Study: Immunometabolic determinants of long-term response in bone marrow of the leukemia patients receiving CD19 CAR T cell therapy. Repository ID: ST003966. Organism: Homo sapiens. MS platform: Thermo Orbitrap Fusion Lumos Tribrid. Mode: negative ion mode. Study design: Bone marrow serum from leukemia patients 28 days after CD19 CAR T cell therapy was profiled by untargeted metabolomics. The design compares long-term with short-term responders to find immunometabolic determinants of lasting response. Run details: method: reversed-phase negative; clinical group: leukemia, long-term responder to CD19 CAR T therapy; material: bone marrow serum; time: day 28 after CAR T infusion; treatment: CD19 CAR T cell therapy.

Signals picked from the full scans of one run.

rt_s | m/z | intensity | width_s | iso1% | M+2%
290 | 190.905 | 2.6e5 | 91 | - | -
290 | 196.957 | 2.2e5 | 91 | - | -
290 | 125.873 | 2.1e5 | 90 | - | -
298 | 114.952 | 9.5e5 | 153 | - | -
298 | 142.947 | 5.6e5 | 257 | - | -
301 | 196.941 | 1.0e6 | 256 | - | -
301 | 200.933 | 7.1e5 | 269 | - | -
301 | 154.947 | 3.6e5 | 228 | - | -
302 | 202.913 | 4.5e5 | 93 | - | -
302 | 352.875 | 2.6e5 | 89 | - | -
304 | 121.044 | 2.8e5 | 5 | - | -
307 | 197.940 | 9.7e5 | 256 | 12 | 64
307 | 266.924 | 2.0e5 | 92 | - | -
309 | 121.044 | 2.9e5 | 12 | - | -
318 | 309.110 | 3.3e5 | 3 | 15 | -
319 | 248.919 | 7.4e5 | 93 | - | -
319 | 334.912 | 2.8e5 | 91 | - | -
319 | 255.822 | 4.1e5 | 89 | - | -
319 | 257.819 | 3.9e5 | 90 | - | -
320 | 328.895 | 2.4e5 | 92 | 12 | -
323 | 129.056 | 2.3e5 | 26 | - | -
325 | 117.056 | 3.0e5 | 5 | - | -
326 | 129.056 | 2.3e5 | 5 | - | -
327 | 350.039 | 2.7e5 | 3 | - | -
327 | 239.025 | 2.2e5 | 3 | - | -
327 | 394.029 | 2.2e5 | 3 | - | -
328 | 279.099 | 2.7e5 | 3 | - | -
329 | 194.046 | 1.4e6 | 3 | 8 | -
332 | 121.044 | 2.9e5 | 21 | - | -
333 | 170.833 | 2.0e5 | 92 | - | -
333 | 218.103 | 9.4e5 | 3 | 9 | -
333 | 219.846 | 3.2e5 | 90 | - | -
334 | 221.843 | 2.2e5 | 90 | - | -
334 | 382.101 | 3.8e5 | 2 | - | -
338 | 368.049 | 2.0e5 | 3 | - | -
340 | 216.981 | 2.7e5 | 5 | - | -
341 | 533.059 | 1.2e6 | 4 | 19 | 13
341 | 489.069 | 3.4e5 | 4 | 19 | 14
341 | 555.041 | 2.6e5 | 4 | 19 | 12
343 | 261.978 | 2.2e5 | 3 | - | -
343 | 224.988 | 6.5e5 | 3 | - | -
343 | 185.043 | 6.2e5 | 3 | - | -
343 | 298.989 | 2.4e5 | 3 | - | -
344 | 195.052 | 3.3e5 | 2 | - | -
345 | 528.134 | 2.0e5 | 2 | - | -
346 | 407.173 | 1.0e6 | 2 | - | -
346 | 492.651 | 8.1e5 | 2 | 34 | -
346 | 603.678 | 7.0e5 | 2 | 62 | -
346 | 261.041 | 6.9e5 | 3 | 15 | 30
346 | 116.051 | 6.2e5 | 3 | - | -
346 | 614.669 | 6.1e5 | 2 | 66 | -
346 | 145.051 | 5.6e5 | 3 | - | -
346 | 333.041 | 5.2e5 | 3 | 16 | -
346 | 599.170 | 5.0e5 | 2 | 74 | -
346 | 348.005 | 4.9e5 | 3 | - | -
346 | 104.706 | 4.4e5 | 2 | - | -
346 | 501.135 | 4.2e5 | 2 | - | -
346 | 355.025 | 4.2e5 | 3 | - | -
346 | 583.093 | 4.0e5 | 3 | 33 | -
346 | 329.026 | 3.9e5 | 3 | 17 | -
346 | 356.025 | 3.8e5 | 3 | - | -
346 | 497.124 | 3.8e5 | 2 | 76 | -
346 | 1004.272 | 3.5e5 | 3 | 59 | -
346 | 407.003 | 3.4e5 | 3 | 24 | -
346 | 489.643 | 3.3e5 | 2 | - | -
346 | 500.635 | 3.3e5 | 2 | - | -
346 | 497.142 | 3.2e5 | 3 | - | -
346 | 339.057 | 3.2e5 | 3 | - | -
346 | 142.066 | 3.2e5 | 3 | - | -
346 | 491.125 | 3.1e5 | 2 | - | -
346 | 552.095 | 3.0e5 | 2 | - | -
346 | 986.308 | 2.8e5 | 3 | 41 | -
346 | 512.623 | 2.8e5 | 2 | - | -
346 | 506.089 | 2.5e5 | 2 | - | -
346 | 980.293 | 2.5e5 | 2 | 47 | -
346 | 394.010 | 2.3e5 | 3 | - | -
346 | 507.096 | 2.1e5 | 2 | - | -
346 | 104.817 | 2.0e5 | 2 | - | -
346 | 331.022 | 5.5e5 | 3 | - | -
346 | 425.009 | 3.7e5 | 4 | 24 | -
346 | 225.065 | 3.6e5 | 3 | - | -
346 | 349.012 | 3.5e5 | 3 | - | -
346 | 231.087 | 3.1e5 | 30 | - | -
347 | 152.117 | 6.8e5 | 3 | 7 | -
347 | 590.081 | 3.4e5 | 3 | 23 | 14
347 | 176.039 | 2.5e5 | 3 | - | -
348 | 476.032 | 3.0e5 | 3 | 17 | -
348 | 364.055 | 2.8e5 | 3 | - | -
349 | 471.162 | 3.5e5 | 2 | 51 | -
351 | 261.088 | 1.2e6 | 3 | 13 | -
351 | 301.081 | 5.5e5 | 3 | 15 | -
351 | 341.026 | 2.5e5 | 2 | - | -
351 | 331.061 | 2.4e5 | 2 | - | -
352 | 528.134 | 2.5e5 | 3 | - | -
352 | 179.058 | 9.4e5 | 3 | - | -
352 | 574.092 | 6.0e5 | 5 | 26 | 11
353 | 249.038 | 2.2e5 | 2 | - | -
353 | 324.057 | 3.6e5 | 3 | - | -
354 | 109.030 | 3.0e5 | 4 | - | -
355 | 195.811 | 2.1e5 | 10 | - | -
355 | 197.808 | 3.0e5 | 9 | - | -
355 | 334.911 | 2.7e5 | 49 | 12 | -
356 | 157.051 | 4.6e5 | 3 | - | -
356 | 251.114 | 3.1e5 | 3 | - | -
356 | 444.066 | 3.0e5 | 5 | 18 | -
357 | 465.163 | 1.4e6 | 2 | 24 | -
357 | 411.127 | 2.4e5 | 3 | - | -
358 | 265.093 | 2.5e5 | 3 | - | -
359 | 291.109 | 4.8e5 | 2 | - | -
360 | 368.049 | 7.6e5 | 5 | 14 | 9
360 | 572.070 | 4.4e5 | 3 | 23 | -
360 | 522.184 | 2.2e5 | 2 | - | -
361 | 547.075 | 6.2e5 | 3 | 22 | 13
361 | 259.130 | 9.6e5 | 2 | 11 | -
362 | 166.133 | 1.2e6 | 3 | 8 | -
363 | 925.452 | 3.1e5 | 2 | 47 | -
363 | 356.049 | 3.9e5 | 4 | 15 | -
363 | 137.024 | 3.3e5 | 3 | 8 | -
363 | 322.062 | 2.6e5 | 4 | - | -
363 | 400.039 | 2.1e5 | 3 | 18 | -
364 | 158.082 | 3.5e5 | 3 | - | -
364 | 190.054 | 2.3e5 | 2 | - | -
364 | 478.074 | 6.5e5 | 3 | 19 | -
365 | 724.244 | 3.4e5 | 3 | 36 | -
365 | 593.222 | 2.3e5 | 2 | - | -
365 | 844.274 | 2.8e5 | 2 | 36 | -
369 | 142.066 | 7.3e5 | 2 | - | -
369 | 186.056 | 5.3e5 | 2 | - | -
369 | 293.115 | 5.1e5 | 2 | - | -
369 | 708.249 | 4.5e5 | 2 | 32 | -
369 | 295.140 | 3.9e5 | 2 | - | -
371 | 309.119 | 3.4e5 | 3 | - | -
372 | 569.057 | 6.7e5 | 4 | 24 | 13
372 | 426.055 | 5.2e5 | 4 | 16 | 8
372 | 258.044 | 2.8e5 | 3 | - | -
374 | 604.097 | 5.1e5 | 3 | 25 | 19
375 | 534.257 | 2.8e5 | 3 | - | -
375 | 517.196 | 2.6e5 | 3 | - | -
376 | 215.868 | 3.7e5 | 32 | - | -
376 | 257.819 | 4.6e5 | 26 | - | -
376 | 255.822 | 4.5e5 | 26 | - | -
376 | 205.840 | 3.1e5 | 26 | - | -
376 | 207.837 | 3.0e5 | 26 | - | -
376 | 217.866 | 2.4e5 | 26 | - | -
376 | 545.245 | 2.1e5 | 2 | - | -
377 | 1075.517 | 4.3e5 | 2 | 54 | -
378 | 559.225 | 2.8e5 | 3 | - | -
379 | 632.741 | 1.5e6 | 2 | 64 | -
379 | 339.166 | 7.3e5 | 2 | - | -
379 | 628.233 | 6.6e5 | 2 | 103 | -
379 | 623.759 | 5.6e5 | 2 | 67 | -
379 | 620.752 | 4.1e5 | 2 | 64 | -
379 | 1226.542 | 3.3e5 | 2 | 54 | -
379 | 632.244 | 2.4e5 | 2 | - | -
379 | 643.733 | 2.0e5 | 3 | - | -
379 | 684.795 | 8.5e5 | 2 | 61 | -
379 | 704.768 | 3.5e5 | 2 | - | -
379 | 178.295 | 2.1e5 | 3 | - | -
379 | 700.260 | 2.1e5 | 2 | 93 | -
380 | 1040.479 | 7.2e5 | 2 | 56 | -
380 | 539.709 | 3.7e5 | 2 | - | -
380 | 641.279 | 2.6e5 | 2 | - | -
381 | 165.019 | 7.3e5 | 9 | 9 | -
381 | 777.827 | 3.4e5 | 2 | 80 | -
381 | 353.145 | 5.4e5 | 3 | - | -
381 | 398.172 | 3.4e5 | 2 | - | -
382 | 171.012 | 8.8e5 | 3 | - | -
382 | 159.066 | 6.0e5 | 6 | - | -
382 | 363.120 | 3.9e5 | 3 | - | -
382 | 589.272 | 7.5e5 | 3 | - | -
382 | 197.808 | 3.6e5 | 8 | - | -
382 | 195.811 | 2.2e5 | 11 | - | -
383 | 197.043 | 9.2e5 | 4 | 9 | -
383 | 282.994 | 8.2e5 | 4 | 8 | -
383 | 319.984 | 6.2e5 | 3 | - | -
383 | 225.897 | 5.4e5 | 90 | - | -
383 | 256.955 | 4.6e5 | 40 | - | -
383 | 437.219 | 4.3e5 | 2 | 25 | -
383 | 259.014 | 2.7e5 | 4 | - | -
383 | 281.101 | 2.5e5 | 4 | - | -
383 | 230.956 | 2.4e5 | 92 | - | -
383 | 309.955 | 2.0e5 | 3 | - | -
384 | 753.299 | 1.1e6 | 2 | 70 | -
384 | 624.042 | 9.2e5 | 3 | 28 | -
384 | 206.973 | 8.1e5 | 187 | 5 | -
384 | 750.291 | 6.3e5 | 2 | 72 | -
384 | 761.283 | 5.8e5 | 2 | 90 | -
384 | 773.272 | 5.2e5 | 3 | 80 | -
384 | 768.764 | 4.9e5 | 2 | 98 | -
384 | 115.921 | 4.7e5 | 4 | - | -
384 | 178.978 | 4.6e5 | 280 | - | -
384 | 144.992 | 4.1e5 | 15 | - | -
384 | 781.279 | 3.5e5 | 2 | - | -
384 | 100.934 | 3.3e5 | 4 | - | -
384 | 176.998 | 3.2e5 | 28 | - | -
384 | 121.030 | 2.9e5 | 31 | - | -
384 | 144.923 | 2.8e5 | 57 | - | -
384 | 257.984 | 2.5e5 | 2 | - | -
384 | 132.923 | 2.5e5 | 4 | - | -
384 | 191.014 | 2.1e5 | 6 | - | -
384 | 424.094 | 2.5e5 | 4 | 16 | -
385 | 603.251 | 1.0e6 | 2 | 27 | -
386 | 331.091 | 4.4e5 | 2 | - | -
386 | 145.062 | 3.7e5 | 3 | - | -
386 | 382.065 | 1.2e6 | 3 | 14 | 7
386 | 448.037 | 8.0e5 | 3 | 15 | 7
386 | 579.993 | 2.1e5 | 3 | 35 | -
386 | 524.972 | 2.0e5 | 3 | - | -
387 | 383.192 | 9.8e5 | 3 | 16 | -
387 | 205.840 | 2.7e5 | 42 | - | -
388 | 949.391 | 2.8e5 | 2 | - | -
388 | 633.298 | 2.7e5 | 3 | - | -
389 | 574.092 | 2.7e5 | 7 | 26 | -
389 | 397.172 | 5.2e5 | 3 | - | -
389 | 747.369 | 4.9e5 | 2 | 44 | -
389 | 763.327 | 4.4e5 | 2 | 44 | -
389 | 469.210 | 2.6e5 | 3 | - | -
389 | 261.007 | 2.3e5 | 3 | - | -
390 | 817.810 | 1.2e6 | 3 | 77 | -
390 | 833.275 | 3.6e5 | 3 | 84 | -
390 | 837.783 | 3.3e5 | 2 | 106 | -
390 | 828.801 | 2.4e5 | 3 | 69 | -
390 | 647.278 | 3.1e5 | 3 | - | -
390 | 515.048 | 3.0e5 | 4 | 25 | -
390 | 178.297 | 2.1e5 | 4 | - | -
391 | 572.070 | 2.8e5 | 4 | 23 | -
391 | 603.733 | 2.3e5 | 2 | 59 | -
392 | 241.119 | 6.5e5 | 3 | - | -
392 | 835.348 | 3.0e5 | 3 | - | -
392 | 782.291 | 2.0e5 | 2 | 73 | -
393 | 345.143 | 3.1e5 | 2 | - | -
394 | 427.219 | 1.1e6 | 3 | 21 | -
394 | 649.285 | 6.1e5 | 3 | 35 | -
395 | 215.092 | 4.7e5 | 14 | 13 | -
395 | 368.049 | 2.0e5 | 13 | - | -
396 | 555.194 | 4.5e5 | 3 | 52 | -
396 | 575.167 | 3.3e5 | 2 | 65 | -
397 | 319.984 | 9.8e5 | 4 | 12 | -
397 | 259.014 | 6.6e5 | 4 | 9 | -
397 | 441.198 | 4.0e5 | 3 | - | -
397 | 162.839 | 4.0e5 | 40 | - | -
397 | 273.978 | 2.9e5 | 4 | - | -
397 | 404.042 | 2.9e5 | 3 | - | -
397 | 236.988 | 2.7e5 | 4 | - | -
397 | 349.909 | 2.7e5 | 3 | - | -
397 | 299.926 | 2.5e5 | 3 | - | -
397 | 343.071 | 2.5e5 | 3 | - | -
397 | 309.955 | 2.2e5 | 4 | - | -
397 | 558.100 | 6.1e5 | 3 | 29 | -
397 | 257.819 | 5.9e5 | 39 | - | -
397 | 255.822 | 5.7e5 | 39 | - | -
397 | 187.014 | 5.1e5 | 4 | - | -
397 | 203.002 | 5.0e5 | 3 | - | -
397 | 310.051 | 4.9e5 | 3 | - | -
397 | 219.845 | 4.7e5 | 46 | - | -
397 | 160.842 | 3.8e5 | 45 | - | -
397 | 221.843 | 3.5e5 | 46 | - | -
397 | 367.051 | 3.4e5 | 3 | - | -
397 | 188.998 | 3.1e5 | 51 | - | -
397 | 414.055 | 2.7e5 | 3 | - | -
397 | 265.031 | 2.5e5 | 4 | - | -
397 | 274.986 | 2.2e5 | 4 | - | -
397 | 289.897 | 2.0e5 | 3 | - | -
397 | 291.895 | 2.0e5 | 3 | - | -
398 | 412.040 | 6.6e5 | 11 | - | -
399 | 527.692 | 6.3e5 | 3 | 57 | -
399 | 1056.392 | 4.5e5 | 3 | 52 | -
399 | 162.983 | 2.9e5 | 63 | - | -
399 | 471.245 | 1.2e6 | 2 | 23 | -
399 | 419.073 | 9.5e5 | 3 | 24 | -
399 | 456.063 | 8.2e5 | 3 | - | -
399 | 369.099 | 4.1e5 | 3 | - | -
399 | 441.098 | 3.0e5 | 2 | - | -
399 | 447.115 | 3.0e5 | 2 | - | -
399 | 463.220 | 2.3e5 | 2 | - | -
400 | 827.322 | 2.7e5 | 2 | 41 | -
400 | 411.065 | 2.6e5 | 2 | - | -
401 | 688.785 | 3.3e5 | 2 | 69 | -
401 | 186.114 | 1.2e6 | 3 | - | -
401 | 606.745 | 2.2e5 | 2 | - | -
401 | 158.082 | 2.1e5 | 2 | - | -
401 | 722.301 | 2.1e5 | 2 | - | -
402 | 1048.459 | 1.0e6 | 2 | 58 | -
402 | 552.237 | 6.2e5 | 2 | 49 | -
402 | 435.203 | 5.6e5 | 2 | - | -
402 | 485.224 | 4.2e5 | 2 | - | -
403 | 282.991 | 2.2e5 | 2 | - | -
403 | 151.040 | 2.0e5 | 2 | - | -
404 | 563.211 | 8.2e5 | 2 | 56 | -
404 | 209.046 | 3.9e5 | 2 | - | -
404 | 942.348 | 3.5e5 | 2 | 49 | -
404 | 1127.429 | 2.1e5 | 2 | 67 | -
404 | 350.151 | 3.1e5 | 2 | - | -
404 | 660.173 | 2.3e5 | 3 | 74 | -
405 | 862.395 | 1.4e6 | 2 | 44 | -
405 | 515.271 | 1.0e6 | 2 | 26 | -
405 | 664.258 | 7.5e5 | 2 | 63 | -
405 | 131.071 | 5.6e5 | 9 | - | -
405 | 233.931 | 2.3e5 | 165 | - | -
405 | 837.327 | 5.6e5 | 2 | 41 | -
405 | 243.135 | 2.0e5 | 2 | - | -
406 | 528.089 | 2.6e5 | 2 | - | -
406 | 385.150 | 2.0e5 | 2 | - | -
408 | 414.055 | 7.2e5 | 3 | 15 | 9
408 | 529.250 | 3.1e5 | 3 | - | -
408 | 456.201 | 2.5e5 | 3 | 27 | -
408 | 969.360 | 9.2e5 | 2 | 51 | 17
408 | 484.176 | 3.4e5 | 2 | 53 | -
408 | 285.909 | 2.0e5 | 93 | - | -
409 | 392.183 | 6.0e5 | 2 | - | -
409 | 172.098 | 3.5e5 | 2 | - | -
409 | 229.874 | 3.0e5 | 90 | - | -
409 | 559.297 | 6.7e5 | 2 | 25 | -
409 | 740.290 | 6.4e5 | 2 | 37 | -
409 | 158.979 | 3.9e5 | 121 | - | -
411 | 495.224 | 4.1e5 | 3 | 27 | -
411 | 195.064 | 2.0e5 | 3 | - | -
412 | 494.042 | 2.8e5 | 7 | 17 | -
412 | 573.277 | 2.5e5 | 2 | - | -
412 | 558.100 | 2.3e5 | 2 | - | -
412 | 493.147 | 2.2e5 | 7 | 20 | -
413 | 759.369 | 8.9e5 | 2 | 43 | -
413 | 392.067 | 4.2e5 | 7 | 23 | -
413 | 728.769 | 2.8e5 | 3 | 73 | -
413 | 528.090 | 2.8e5 | 2 | - | -
414 | 855.317 | 8.1e5 | 2 | 48 | -
414 | 603.324 | 3.4e5 | 2 | - | -
414 | 544.085 | 2.2e5 | 3 | - | -
415 | 265.851 | 2.1e5 | 45 | - | -
416 | 313.120 | 2.7e5 | 2 | - | -
416 | 275.023 | 8.0e5 | 3 | 10 | -
416 | 255.135 | 5.1e5 | 3 | - | -
416 | 445.154 | 3.2e5 | 2 | - | -
416 | 439.161 | 2.8e5 | 3 | - | -
417 | 647.350 | 2.0e5 | 2 | - | -
418 | 185.082 | 2.2e5 | 3 | - | -
418 | 242.943 | 2.0e5 | 42 | - | -
418 | 505.147 | 3.4e5 | 2 | - | -
419 | 165.056 | 6.1e5 | 4 | 11 | -
420 | 207.086 | 5.2e5 | 2 | - | -
420 | 206.082 | 4.2e5 | 2 | - | -
420 | 134.895 | 2.2e5 | 54 | - | -
421 | 273.124 | 6.1e5 | 2 | - | -
421 | 217.108 | 4.7e5 | 4 | - | -
421 | 275.023 | 3.3e5 | 3 | - | -
422 | 364.106 | 2.8e5 | 3 | - | -
422 | 1323.513 | 1.3e6 | 2 | 74 | 28
422 | 687.710 | 7.8e5 | 2 | 92 | -
422 | 277.069 | 7.0e5 | 2 | - | -
422 | 692.218 | 7.0e5 | 2 | 70 | -
422 | 153.019 | 5.5e5 | 8 | 10 | -
422 | 683.236 | 5.1e5 | 3 | 84 | -
422 | 680.228 | 4.1e5 | 2 | 79 | -
422 | 703.209 | 2.9e5 | 2 | 59 | -
422 | 323.075 | 2.7e5 | 2 | - | -
422 | 400.010 | 2.5e5 | 2 | - | -
423 | 391.138 | 2.2e5 | 2 | - | -
423 | 437.143 | 1.0e6 | 3 | 22 | -
423 | 670.239 | 5.7e5 | 2 | 59 | -
423 | 514.078 | 3.2e5 | 3 | - | -
423 | 477.088 | 2.6e5 | 3 | - | -
423 | 193.123 | 2.2e5 | 3 | - | -
423 | 427.114 | 2.1e5 | 2 | - | -
424 | 471.151 | 1.0e6 | 3 | 23 | -
425 | 272.054 | 2.0e5 | 2 | - | -
426 | 145.931 | 8.1e5 | 383 | - | -
426 | 362.102 | 7.9e5 | 3 | - | -
426 | 239.903 | 5.7e5 | 94 | - | -
426 | 445.108 | 3.6e5 | 3 | - | -
426 | 236.999 | 2.0e5 | 20 | - | -
426 | 154.974 | 2.0e5 | 93 | - | -
426 | 715.747 | 1.2e6 | 2 | 84 | -
426 | 727.736 | 1.2e6 | 2 | 66 | -
426 | 734.219 | 8.6e5 | 2 | 113 | -
426 | 180.973 | 5.9e5 | 189 | - | -
426 | 261.134 | 5.8e5 | 2 | - | -
426 | 718.727 | 5.4e5 | 2 | 95 | -
426 | 130.993 | 5.3e5 | 54 | - | -
426 | 127.076 | 4.8e5 | 5 | - | -
426 | 738.727 | 4.7e5 | 2 | 83 | -
426 | 726.737 | 4.5e5 | 2 | 82 | -
426 | 194.989 | 4.2e5 | 45 | - | -
426 | 178.295 | 3.9e5 | 6 | - | -
426 | 519.151 | 3.5e5 | 3 | - | -
426 | 1416.531 | 3.0e5 | 2 | - | -
426 | 746.734 | 2.8e5 | 2 | 77 | -
426 | 722.231 | 2.5e5 | 2 | - | -
426 | 749.719 | 2.4e5 | 2 | - | -
426 | 229.108 | 2.3e5 | 3 | - | -
426 | 718.234 | 2.2e5 | 2 | - | -
427 | 381.076 | 2.3e5 | 3 | - | -
427 | 197.082 | 7.1e5 | 2 | - | -
427 | 359.125 | 4.1e5 | 3 | - | -
428 | 505.147 | 4.2e5 | 2 | - | -
428 | 364.106 | 3.9e5 | 3 | - | -
428 | 617.209 | 1.4e6 | 5 | 29 | 7
429 | 429.159 | 1.4e6 | 3 | 20 | -
429 | 485.167 | 1.4e6 | 3 | 25 | -
429 | 631.189 | 2.9e5 | 3 | - | -
429 | 231.124 | 2.1e5 | 5 | - | -
